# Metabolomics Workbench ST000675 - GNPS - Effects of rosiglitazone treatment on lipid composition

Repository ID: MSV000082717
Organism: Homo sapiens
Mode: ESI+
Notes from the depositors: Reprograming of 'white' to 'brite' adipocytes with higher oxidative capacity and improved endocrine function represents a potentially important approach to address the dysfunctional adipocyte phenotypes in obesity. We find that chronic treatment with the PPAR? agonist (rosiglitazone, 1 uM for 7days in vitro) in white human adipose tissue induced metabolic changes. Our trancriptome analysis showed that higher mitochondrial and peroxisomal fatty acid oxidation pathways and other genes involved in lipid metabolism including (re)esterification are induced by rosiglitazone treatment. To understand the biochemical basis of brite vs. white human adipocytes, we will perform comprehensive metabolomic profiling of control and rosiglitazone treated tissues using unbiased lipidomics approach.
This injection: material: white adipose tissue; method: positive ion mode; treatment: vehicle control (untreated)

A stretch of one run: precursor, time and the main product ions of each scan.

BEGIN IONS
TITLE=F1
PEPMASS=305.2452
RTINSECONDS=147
71.087 10
95.086 3
287.234 15
305.241 100
END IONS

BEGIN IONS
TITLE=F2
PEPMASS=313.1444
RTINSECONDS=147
91.053 81
121.026 4
149.025 100
205.087 45
END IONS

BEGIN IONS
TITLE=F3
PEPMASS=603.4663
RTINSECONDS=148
321.211 100
395.181 11
543.276 17
603.466 80
END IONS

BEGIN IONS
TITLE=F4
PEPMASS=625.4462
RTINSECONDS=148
59.061 24
59.066 65
565.279 100
END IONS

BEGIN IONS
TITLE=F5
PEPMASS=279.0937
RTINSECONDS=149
98.975 45
149.022 12
149.031 3
154.071 2
158.997 32
159.032 26
201.048 50
205.082 4
219.030 4
219.050 14
219.081 8
219.102 3
279.096 100
END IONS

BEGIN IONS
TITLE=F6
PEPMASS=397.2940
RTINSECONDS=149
119.085 22
119.095 3
133.057 5
232.988 5
337.190 5
397.291 100
END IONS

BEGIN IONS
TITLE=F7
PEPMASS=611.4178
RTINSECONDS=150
222.088 22
281.053 100
355.071 84
END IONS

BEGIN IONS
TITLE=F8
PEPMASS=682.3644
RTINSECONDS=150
525.177 3
581.244 12
637.304 23
682.363 100
END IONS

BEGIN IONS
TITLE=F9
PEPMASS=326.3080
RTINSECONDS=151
59.050 5
69.076 21
84.081 35
88.110 18
117.090 7
159.122 32
183.080 17
266.150 31
309.224 100
309.290 11
END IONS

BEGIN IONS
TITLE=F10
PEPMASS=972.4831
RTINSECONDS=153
581.241 18
637.304 100
654.331 22
972.479 21
END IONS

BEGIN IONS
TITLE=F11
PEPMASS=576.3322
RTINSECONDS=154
119.086 38
133.065 9
235.147 5
263.125 10
307.118 4
397.203 16
411.179 6
531.273 100
576.333 73
END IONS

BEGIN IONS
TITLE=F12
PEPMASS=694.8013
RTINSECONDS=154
327.292 4
579.532 100
581.251 10
637.295 10
656.270 7
686.273 6
694.802 20
END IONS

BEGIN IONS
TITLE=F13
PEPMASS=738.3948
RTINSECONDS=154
100.115 7
101.112 6
102.093 9
102.128 37
525.166 13
581.235 38
637.307 100
659.284 13
END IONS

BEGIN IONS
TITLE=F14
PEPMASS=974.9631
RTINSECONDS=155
581.246 19
637.305 100
638.311 17
639.316 8
640.313 5
654.330 17
659.286 81
966.452 4
974.957 65
END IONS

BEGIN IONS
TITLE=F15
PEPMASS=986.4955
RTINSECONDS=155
525.176 5
581.242 17
637.303 94
638.295 5
654.335 20
675.258 5
682.363 100
986.498 48
END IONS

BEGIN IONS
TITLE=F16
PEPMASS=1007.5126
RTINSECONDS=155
369.298 4
581.231 4
581.245 8
637.304 100
654.327 14
696.361 5
724.409 67
947.528 8
END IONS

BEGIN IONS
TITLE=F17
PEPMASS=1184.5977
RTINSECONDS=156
397.202 5
531.274 100
548.299 11
637.307 5
1184.596 48
END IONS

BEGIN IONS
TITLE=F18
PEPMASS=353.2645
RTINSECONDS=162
128.953 5
353.264 100
END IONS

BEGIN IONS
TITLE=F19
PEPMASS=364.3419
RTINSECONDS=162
88.119 11
89.062 16
133.087 8
151.096 80
263.143 5
329.249 13
347.201 9
347.313 100
364.339 51
END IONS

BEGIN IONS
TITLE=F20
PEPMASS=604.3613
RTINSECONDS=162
74.098 100
119.083 26
531.275 85
END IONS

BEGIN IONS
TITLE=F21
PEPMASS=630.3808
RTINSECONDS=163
100.113 14
119.087 11
133.065 3
263.128 4
397.199 8
411.176 3
531.272 53
630.376 100
END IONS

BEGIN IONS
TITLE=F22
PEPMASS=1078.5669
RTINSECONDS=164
119.083 5
263.129 4
531.275 100
548.307 12
1078.565 12
END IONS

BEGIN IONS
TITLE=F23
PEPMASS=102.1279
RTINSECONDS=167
58.070 5
60.048 75
60.085 13
74.098 5
102.131 100
END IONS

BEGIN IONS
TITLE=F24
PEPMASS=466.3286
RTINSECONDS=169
147.065 3
294.316 36
312.325 11
312.335 2
448.320 11
449.149 6
466.325 100
END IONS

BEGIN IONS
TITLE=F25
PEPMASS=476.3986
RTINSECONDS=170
89.062 6
133.086 8
175.025 9
221.085 12
223.111 5
251.052 9
252.060 5
295.198 8
299.255 27
333.138 8
341.293 6
393.208 24
393.235 4
400.336 100
416.019 9
418.348 59
420.222 7
441.310 21
441.328 42
441.381 9
459.279 54
END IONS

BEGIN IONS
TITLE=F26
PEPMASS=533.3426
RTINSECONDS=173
119.085 62
120.089 61
133.058 5
133.070 11
134.073 26
135.078 22
264.129 11
265.135 6
309.128 47
319.121 16
398.201 5
413.190 15
533.347 100
END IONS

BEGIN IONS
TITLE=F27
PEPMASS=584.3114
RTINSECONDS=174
107.053 4
145.064 5
159.082 17
231.079 4
253.124 7
371.111 2
375.962 4
483.190 12
539.231 22
539.256 28
539.272 21
584.316 100
END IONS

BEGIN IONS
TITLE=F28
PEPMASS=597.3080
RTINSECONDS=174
59.063 3
59.066 4
372.946 4
455.133 38
455.160 6
597.306 100
END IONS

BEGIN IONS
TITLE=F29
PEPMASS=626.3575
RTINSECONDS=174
88.113 3
88.122 13
626.366 100
END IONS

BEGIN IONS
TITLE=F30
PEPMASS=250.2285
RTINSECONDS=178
84.081 4
124.088 42
126.067 4
166.132 61
208.179 75
233.138 7
250.228 100
END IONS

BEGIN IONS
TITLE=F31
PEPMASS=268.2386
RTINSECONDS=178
84.087 7
99.084 8
108.080 6
125.112 4
126.087 11
126.097 14
142.119 10
143.156 45
149.027 7
152.105 15
167.152 34
185.168 3
191.149 13
195.124 3
209.156 6
251.181 38
268.237 100
END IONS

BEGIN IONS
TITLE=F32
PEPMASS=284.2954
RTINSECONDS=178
57.078 3
88.113 11
95.089 8
143.156 3
157.127 11
249.182 20
249.228 7
284.292 100
END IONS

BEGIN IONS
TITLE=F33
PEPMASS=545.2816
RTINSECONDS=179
144.950 5
165.033 14
183.046 11
229.002 32
378.913 6
379.118 16
435.173 100
545.281 44
END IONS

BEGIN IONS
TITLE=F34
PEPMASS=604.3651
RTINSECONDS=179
74.097 1
74.102 9
119.080 3
531.289 19
587.326 22
587.354 3
587.401 12
587.420 13
604.365 100
END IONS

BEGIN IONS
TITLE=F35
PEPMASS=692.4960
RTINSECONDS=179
133.086 3
309.283 28
675.456 58
675.484 20
692.496 100
END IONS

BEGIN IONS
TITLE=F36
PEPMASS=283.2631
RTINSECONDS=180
93.071 7
102.971 77
114.960 100
135.120 71
162.995 19
163.026 29
163.146 19
171.031 79
181.058 10
182.082 31
196.103 43
247.240 95
265.219 12
265.248 25
END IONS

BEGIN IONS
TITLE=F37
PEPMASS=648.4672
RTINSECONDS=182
89.059 5
133.085 8
177.116 10
239.147 12
309.284 7
631.442 100
648.468 100
END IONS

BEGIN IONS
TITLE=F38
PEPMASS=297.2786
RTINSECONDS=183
59.062 17
84.083 14
91.052 19
117.064 16
123.117 17
125.102 17
126.068 19
135.119 29
143.099 18
149.023 40
150.028 25
155.084 13
176.965 40
196.909 7
237.142 23
241.219 31
255.143 16
255.178 8
279.264 34
281.047 25
281.063 8
297.280 100
END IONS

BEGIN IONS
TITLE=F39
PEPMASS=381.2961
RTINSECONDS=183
59.061 6
152.116 1
154.932 4
179.080 4
214.960 8
214.989 3
215.024 3
254.146 5
260.959 19
276.999 2
321.206 6
322.187 7
345.170 8
363.316 12
364.183 2
381.294 100
END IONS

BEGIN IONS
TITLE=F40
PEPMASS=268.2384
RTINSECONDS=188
58.070 6
59.056 10
84.083 23
89.057 3
98.983 14
108.078 12
117.090 9
126.091 41
143.154 51
149.029 17
152.104 21
167.092 7
167.163 11
185.166 11
212.113 8
251.181 20
268.236 100
END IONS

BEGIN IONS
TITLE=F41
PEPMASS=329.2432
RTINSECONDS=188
59.066 1
80.973 1
98.984 12
174.991 8
176.989 4
251.000 6
252.995 8
312.302 3
329.241 100
END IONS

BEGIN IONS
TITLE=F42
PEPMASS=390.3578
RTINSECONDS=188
313.276 23
329.248 5
330.245 100
355.279 20
373.178 20
390.363 21
END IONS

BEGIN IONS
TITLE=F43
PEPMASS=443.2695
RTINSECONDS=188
309.212 46
323.224 100
383.244 37
383.256 21
END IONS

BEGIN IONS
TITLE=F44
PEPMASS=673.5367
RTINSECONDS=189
329.242 100
367.283 21
613.486 6
673.537 72
END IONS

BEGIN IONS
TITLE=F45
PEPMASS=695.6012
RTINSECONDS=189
351.309 100
580.539 7
695.599 26
END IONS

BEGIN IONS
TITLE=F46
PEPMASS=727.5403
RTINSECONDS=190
309.213 19
323.226 8
383.250 8
443.269 19
607.496 12
667.517 100
685.525 4
727.538 14
END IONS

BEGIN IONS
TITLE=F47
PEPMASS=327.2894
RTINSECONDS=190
77.042 3
80.973 3
85.102 3
95.091 3
98.985 38
138.990 3
152.063 12
153.072 10
168.059 2
174.990 15
215.026 11
228.092 3
233.032 4
251.005 25
251.050 14
271.263 11
310.131 5
327.293 100
END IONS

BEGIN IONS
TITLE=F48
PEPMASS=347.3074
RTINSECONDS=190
98.984 16
137.137 39
174.996 66
330.003 100
END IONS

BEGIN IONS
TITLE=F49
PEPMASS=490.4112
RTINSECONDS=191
100.115 14
151.078 6
313.278 41
414.348 100
432.338 17
432.361 65
455.335 17
490.413 82
END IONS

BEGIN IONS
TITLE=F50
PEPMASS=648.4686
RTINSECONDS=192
69.047 6
309.279 35
631.411 11
631.444 98
648.470 100
END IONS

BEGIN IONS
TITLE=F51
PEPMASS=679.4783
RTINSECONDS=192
83.087 2
100.112 18
461.181 4
679.480 100
END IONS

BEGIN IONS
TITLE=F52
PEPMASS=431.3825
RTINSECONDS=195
57.073 5
83.051 4
129.006 14
129.019 7
147.118 11
161.037 100
179.049 17
225.010 22
225.070 10
243.021 11
279.117 19
310.999 7
319.058 22
335.176 12
348.183 5
373.194 12
375.115 20
413.330 6
END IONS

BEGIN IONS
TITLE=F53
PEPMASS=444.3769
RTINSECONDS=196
88.111 15
135.113 9
175.924 63
181.110 11
199.072 34
217.967 12
217.977 23
324.233 100
399.241 48
399.265 32
427.311 82
END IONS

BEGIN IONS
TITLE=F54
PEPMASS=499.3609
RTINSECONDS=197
95.093 6
111.046 15
135.116 4
199.097 10
265.255 18
309.280 100
338.206 10
344.932 6
353.234 20
373.977 39
393.226 5
393.240 9
414.201 9
437.245 10
446.371 16
464.380 36
END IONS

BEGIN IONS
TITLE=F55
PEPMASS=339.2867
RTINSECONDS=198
98.974 7
128.964 4
158.995 13
214.120 2
256.972 12
339.284 100
END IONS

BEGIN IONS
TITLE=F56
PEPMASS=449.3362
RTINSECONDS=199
59.064 26
260.977 2
337.017 4
449.336 100
END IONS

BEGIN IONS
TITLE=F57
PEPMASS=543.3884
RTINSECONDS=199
111.044 16
309.281 74
436.972 13
501.079 3
543.383 100
END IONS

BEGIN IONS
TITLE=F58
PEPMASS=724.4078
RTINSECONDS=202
88.114 13
724.409 100
END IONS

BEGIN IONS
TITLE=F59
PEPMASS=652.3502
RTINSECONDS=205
88.113 22
590.159 5
608.127 8
652.349 100
END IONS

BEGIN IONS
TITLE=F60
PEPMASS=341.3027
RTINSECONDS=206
88.114 13
99.008 34
102.094 34
117.016 29
127.087 16
152.063 45
157.098 22
165.067 20
165.078 30
167.087 34
174.968 24
215.026 21
228.097 46
229.038 31
240.159 25
247.056 75
249.237 29
251.052 13
265.069 27
267.271 19
281.063 14
341.303 100
END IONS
